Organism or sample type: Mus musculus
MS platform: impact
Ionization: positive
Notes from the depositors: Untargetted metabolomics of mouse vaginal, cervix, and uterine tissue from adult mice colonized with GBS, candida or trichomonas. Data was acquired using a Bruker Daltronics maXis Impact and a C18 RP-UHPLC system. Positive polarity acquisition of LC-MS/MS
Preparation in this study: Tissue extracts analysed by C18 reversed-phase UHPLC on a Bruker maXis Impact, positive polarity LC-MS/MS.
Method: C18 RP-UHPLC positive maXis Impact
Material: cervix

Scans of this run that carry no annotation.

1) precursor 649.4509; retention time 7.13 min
# m/z, I(rel)
649.4497, 100
184.0717, 26
185.0753, 2
647.4114, 2
509.3809, 1
646.4008, 1
647.1971, 1
647.7085, 1
207.9901, 1

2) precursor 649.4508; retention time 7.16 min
# m/z, I(rel)
649.4500, 100
184.0729, 51
511.3649, 4
647.7036, 3
647.1949, 3
185.0728, 3
463.3065, 3
587.3065, 2
186.0745, 2

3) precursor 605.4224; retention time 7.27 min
# m/z, I(rel)
605.4256, 100
184.0723, 48
311.2936, 7
342.3102, 4

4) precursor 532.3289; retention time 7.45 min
# m/z, I(rel)
311.2932, 100
532.3281, 29
312.2977, 23
102.0921, 10
408.3462, 7
409.3486, 3

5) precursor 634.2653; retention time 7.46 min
# m/z, I(rel)
311.2936, 100
510.2832, 40
634.2661, 36
312.2973, 25
204.0276, 18
368.3501, 17
511.2881, 13
184.0732, 10
142.9397, 5
512.2858, 3
369.3573, 3
493.3767, 2

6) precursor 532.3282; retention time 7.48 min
# m/z, I(rel)
311.2933, 100
532.3275, 41
312.2970, 22
102.0908, 9
408.3443, 8
313.3006, 3
222.0378, 3

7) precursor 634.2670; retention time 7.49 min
# m/z, I(rel)
311.2923, 100
634.2650, 38
510.2841, 32
312.2980, 28
184.0718, 23
204.0309, 15
368.3528, 13
511.2883, 9
142.9377, 5
504.2622, 5
369.3536, 3
313.2975, 3
493.3914, 3
512.2840, 3
495.3642, 3

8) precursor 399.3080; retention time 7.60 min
# m/z, I(rel)
399.3072, 100
311.2950, 17
312.3000, 4
283.2581, 2
115.9636, 2
133.9731, 1
217.0987, 1
297.2825, 1

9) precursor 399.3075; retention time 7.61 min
# m/z, I(rel)
399.3071, 100
311.2939, 54
312.2957, 9
283.2516, 1

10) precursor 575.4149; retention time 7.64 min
# m/z, I(rel)
575.4143, 100
230.0700, 11
212.0557, 4
311.2945, 3
478.3346, 2
312.2946, 2
184.0667, 2

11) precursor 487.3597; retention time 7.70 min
# m/z, I(rel)
487.3595, 100
485.1096, 22

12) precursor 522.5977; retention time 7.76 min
# m/z, I(rel)
522.5973, 100
184.0731, 10
184.8859, 7
325.3104, 5
519.2610, 4
104.1069, 3

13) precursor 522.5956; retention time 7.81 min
# m/z, I(rel)
522.5967, 100
519.2626, 14
520.2703, 14
325.3099, 11
184.0706, 6
311.2941, 5
326.3117, 4
270.3140, 3

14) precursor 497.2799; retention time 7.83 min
# m/z, I(rel)
497.2801, 100
441.2136, 13
90.9727, 7
322.3485, 7
184.0709, 6
442.2182, 5

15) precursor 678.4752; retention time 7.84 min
# m/z, I(rel)
184.0721, 100
678.4830, 38
185.0739, 5

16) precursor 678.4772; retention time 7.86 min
# m/z, I(rel)
184.0723, 100
678.4788, 27
185.0767, 4

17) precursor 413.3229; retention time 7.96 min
# m/z, I(rel)
413.3235, 100
311.2933, 57
312.2973, 14
313.3026, 2

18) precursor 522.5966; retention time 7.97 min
# m/z, I(rel)
522.5964, 100
519.2607, 12
520.2590, 8
184.0743, 4
252.8741, 2
363.1644, 2
104.1083, 2
184.8851, 1

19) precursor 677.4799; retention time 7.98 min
# m/z, I(rel)
184.0720, 100
495.4042, 67
677.4807, 46
496.4055, 20
109.1004, 10
229.1394, 7
185.0751, 7
267.2627, 7

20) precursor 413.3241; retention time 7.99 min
# m/z, I(rel)
413.3241, 100
311.2933, 80
312.2946, 27
184.8870, 2
313.2950, 2

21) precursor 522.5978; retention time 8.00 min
# m/z, I(rel)
522.5965, 100
519.2633, 17
520.2618, 12
363.1689, 8
184.0723, 6
307.1095, 4
270.3119, 3
425.3302, 2
419.2313, 2
519.2090, 2
364.1730, 2
251.0448, 2
308.1107, 1
520.2076, 1
184.8840, 1

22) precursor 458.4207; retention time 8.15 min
# m/z, I(rel)
339.3249, 100
340.3285, 31
458.4214, 12
456.4043, 10
85.0288, 10
341.3322, 3

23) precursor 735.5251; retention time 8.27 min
# m/z, I(rel)
735.5239, 100
184.0720, 67
185.0731, 6
86.0973, 3

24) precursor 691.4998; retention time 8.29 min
# m/z, I(rel)
691.4982, 100
184.0717, 22
226.9496, 2

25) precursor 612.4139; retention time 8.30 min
# m/z, I(rel)
612.4154, 100
184.0702, 6

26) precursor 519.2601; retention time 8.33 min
# m/z, I(rel)
519.2615, 100
516.3954, 5
270.3122, 3
517.3846, 3
371.2629, 2
271.3188, 2
362.2610, 2
419.2369, 2

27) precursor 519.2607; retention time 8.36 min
# m/z, I(rel)
519.2609, 100
516.3972, 34
517.4020, 10
363.1723, 7
307.1082, 6
184.8904, 5
184.0723, 4
270.3133, 4
371.2664, 3
380.2704, 3
515.3896, 3
516.2816, 3
364.1732, 3

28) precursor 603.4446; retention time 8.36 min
# m/z, I(rel)
603.4440, 100
184.0700, 21
601.3937, 8
543.3424, 7
465.2283, 3
601.7136, 3
397.3695, 3
104.1074, 3

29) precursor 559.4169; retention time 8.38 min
# m/z, I(rel)
559.4190, 100
557.3619, 4
301.0594, 3
557.6889, 3
184.8892, 2
225.0564, 2
226.9498, 2
287.0059, 2
357.0603, 2

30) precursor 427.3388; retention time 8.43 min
# m/z, I(rel)
427.3386, 100
311.2928, 10
184.0705, 3
312.2954, 3

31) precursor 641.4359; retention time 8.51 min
# m/z, I(rel)
641.4342, 100
184.0717, 11
639.3982, 6
283.2612, 3

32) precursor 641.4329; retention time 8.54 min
# m/z, I(rel)
641.4377, 100
184.0712, 5
639.3849, 3

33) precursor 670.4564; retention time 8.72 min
# m/z, I(rel)
670.4579, 100
622.0227, 12
184.0729, 7
158.9649, 4
283.2595, 3
311.2923, 3
226.9532, 3
668.3659, 3
623.0203, 3
389.2457, 3

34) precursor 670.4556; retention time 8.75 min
# m/z, I(rel)
670.4578, 100
184.0731, 12
622.0315, 8
311.2971, 4
667.4368, 4
283.2643, 3
184.8881, 3
226.9481, 3
200.9514, 3

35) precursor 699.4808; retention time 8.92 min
# m/z, I(rel)
184.0726, 100
699.4799, 58
311.2932, 20
664.4391, 10
226.9500, 9
312.2982, 9
696.6432, 6
664.9444, 5
697.6541, 4
158.9664, 4
283.2651, 4
329.2394, 3
311.2524, 3
313.3037, 2

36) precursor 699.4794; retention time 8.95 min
# m/z, I(rel)
699.4788, 100
184.0719, 60
311.2930, 19
664.4351, 9
226.9519, 7
312.2967, 6
696.6525, 6
664.9417, 5
633.1528, 4
329.2478, 3
665.4351, 3
158.9621, 3
389.2403, 3

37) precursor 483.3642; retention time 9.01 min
# m/z, I(rel)
483.3659, 100
367.3592, 18
464.5192, 7
368.3571, 5

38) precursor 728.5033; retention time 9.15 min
# m/z, I(rel)
728.4988, 100
668.4967, 15
544.5024, 13
146.9819, 11
184.0730, 9
725.5606, 8
666.4847, 8
542.4899, 8
725.5118, 8
320.8606, 6
388.8513, 5
667.4819, 5
726.1673, 5
669.4953, 5
226.9504, 4
726.5567, 3
185.0726, 3
726.5158, 3

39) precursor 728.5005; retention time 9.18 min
# m/z, I(rel)
728.4997, 100
184.0710, 16
146.9805, 16
668.4968, 10
666.4832, 9
669.5086, 8
542.4924, 8
544.5108, 7
252.8741, 5
320.8615, 5
725.5497, 4
669.4433, 4
341.3106, 4
725.8409, 4
86.0969, 3
226.9535, 3
670.4557, 3
388.8494, 3

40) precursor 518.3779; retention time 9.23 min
# m/z, I(rel)
361.1927, 100
417.2539, 56
473.3159, 27
305.1292, 23
451.3754, 19
362.1956, 19
418.2568, 19
474.3206, 13
270.3135, 8
452.3776, 3
419.2669, 3
306.1375, 3
128.9535, 3
305.0855, 2
363.2009, 2
184.8869, 2
252.8781, 2

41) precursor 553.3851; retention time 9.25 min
# m/z, I(rel)
553.3829, 100
550.6313, 9
551.6323, 5
158.9637, 3
216.9200, 2
184.8870, 2
551.3641, 2
550.5773, 1
283.2607, 1

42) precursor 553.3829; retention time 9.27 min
# m/z, I(rel)
553.3842, 100
550.6320, 10
551.6359, 7
216.9216, 2
199.1673, 2

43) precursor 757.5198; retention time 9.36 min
# m/z, I(rel)
184.0727, 100
757.5209, 80
146.9825, 14
226.9492, 14
754.5420, 11
695.4599, 7
216.9215, 6
185.0769, 5
755.5334, 4
697.4731, 4
158.9620, 4
601.5201, 3

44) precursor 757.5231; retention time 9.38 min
# m/z, I(rel)
184.0722, 100
757.5220, 94
146.9815, 16
695.4644, 10
755.5337, 10
226.9499, 9
754.5424, 9
571.4637, 7
216.9214, 4
158.9640, 4
86.0981, 4
732.4822, 3
352.8819, 3
550.4884, 3
617.5122, 3
577.5267, 3
549.4895, 3
572.4673, 3

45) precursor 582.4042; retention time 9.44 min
# m/z, I(rel)
582.4050, 100
226.9523, 4
158.9646, 3
184.0730, 2
184.8907, 2
243.9409, 2
320.8557, 1

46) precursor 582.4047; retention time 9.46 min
# m/z, I(rel)
582.4051, 100
184.8861, 2
252.8773, 2
226.9500, 1
184.0695, 1
158.9621, 1

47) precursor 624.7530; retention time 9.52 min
# m/z, I(rel)
622.0292, 100
623.0321, 18
540.0058, 11
477.9888, 4
558.0153, 4
475.9945, 3
393.9701, 2

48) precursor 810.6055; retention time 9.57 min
# m/z, I(rel)
184.0722, 100
810.5983, 15
146.9816, 12
808.5804, 9
751.5261, 7
627.5332, 7
185.0771, 6
207.9974, 4
628.5349, 3
809.0541, 3
752.5309, 3
605.5522, 3
226.9508, 3
265.9628, 2
86.0968, 2

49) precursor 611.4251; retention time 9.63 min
# m/z, I(rel)
611.4266, 100
184.0720, 39
608.4640, 17
104.1074, 10
282.2782, 10
310.3085, 9
200.9493, 8
327.3409, 7
609.4705, 6
299.3018, 4
309.3242, 4
226.9515, 3
283.2820, 3
565.5687, 3
281.2907, 3
185.0791, 3
566.5746, 2
258.1118, 2

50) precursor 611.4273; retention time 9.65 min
# m/z, I(rel)
611.4260, 100
184.0726, 20
310.3126, 6
282.2780, 5
608.4667, 5
104.1073, 5
565.5688, 3
299.3053, 3
226.9523, 3
200.9498, 2
609.4708, 2
281.2942, 2
309.3224, 2
566.5782, 1
327.3361, 1
185.0770, 1
609.4212, 1
283.2639, 1

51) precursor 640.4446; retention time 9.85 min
# m/z, I(rel)
640.4473, 100
226.9463, 5
638.7547, 3
638.9377, 2
265.9628, 2
129.9869, 2
90.9759, 2
164.9181, 2

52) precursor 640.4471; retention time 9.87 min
# m/z, I(rel)
640.4485, 100
173.1513, 2
226.9526, 1
638.9309, 1
216.9216, 1
200.9531, 1

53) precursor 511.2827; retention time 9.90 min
# m/z, I(rel)
142.9374, 100
184.8879, 13
508.5762, 10
492.5495, 7
144.9317, 6
509.5890, 5
158.9629, 5
90.9748, 4

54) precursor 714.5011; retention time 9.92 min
# m/z, I(rel)
283.2618, 100
255.2311, 94
714.4955, 75
573.4875, 58
340.3188, 37
164.9184, 31
312.2888, 30
284.2651, 24
574.4942, 22
232.9051, 19
226.9510, 15
256.2345, 15
313.2919, 14
352.2804, 12
380.3139, 12
590.5175, 11
577.5175, 8
575.4981, 8

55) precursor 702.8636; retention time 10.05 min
# m/z, I(rel)
226.9500, 100
184.0722, 22
158.9643, 21
362.9255, 15
620.5167, 9
669.9664, 7
265.9601, 6
90.9761, 5
430.9104, 5
222.8792, 4
682.7885, 4
129.9881, 4
429.3334, 4
164.9197, 3

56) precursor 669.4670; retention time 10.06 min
# m/z, I(rel)
669.4688, 100
226.9506, 18
158.9629, 9
90.9759, 5
311.2922, 5
622.0267, 5
265.9588, 3
129.9854, 2
283.2630, 2
667.9561, 2

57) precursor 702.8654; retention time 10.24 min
# m/z, I(rel)
226.9505, 100
158.9628, 35
362.9245, 14
699.4941, 12
227.9556, 6
265.9627, 6
699.9990, 6
698.9883, 6
90.9762, 5
294.9358, 5
129.9821, 4
700.5013, 4
232.9032, 4
184.0712, 4
430.9102, 4
226.8772, 3

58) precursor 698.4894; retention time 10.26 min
# m/z, I(rel)
698.4874, 100
226.9500, 69
158.9641, 20
90.9762, 17
311.2946, 17
362.9250, 12
294.9399, 5
218.9181, 5
696.4854, 5
430.9156, 5
312.2993, 4
265.9612, 4
696.6526, 4

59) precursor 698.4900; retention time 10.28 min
# m/z, I(rel)
698.4896, 100
226.9501, 42
158.9641, 14
311.2941, 8
90.9767, 5
218.9178, 3
362.9264, 3
430.9132, 3
312.2961, 2
265.9622, 2
696.6725, 2
226.9156, 2

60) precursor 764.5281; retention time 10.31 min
# m/z, I(rel)
623.5060, 100
226.9503, 65
624.5073, 59
625.5098, 18
158.9645, 17
184.0714, 17
218.9158, 13
216.9219, 13
265.9632, 13
239.2361, 9
623.4247, 8
420.8820, 6
129.9869, 6
762.5089, 6
354.2758, 6
362.9249, 5
352.9043, 5
761.5043, 5
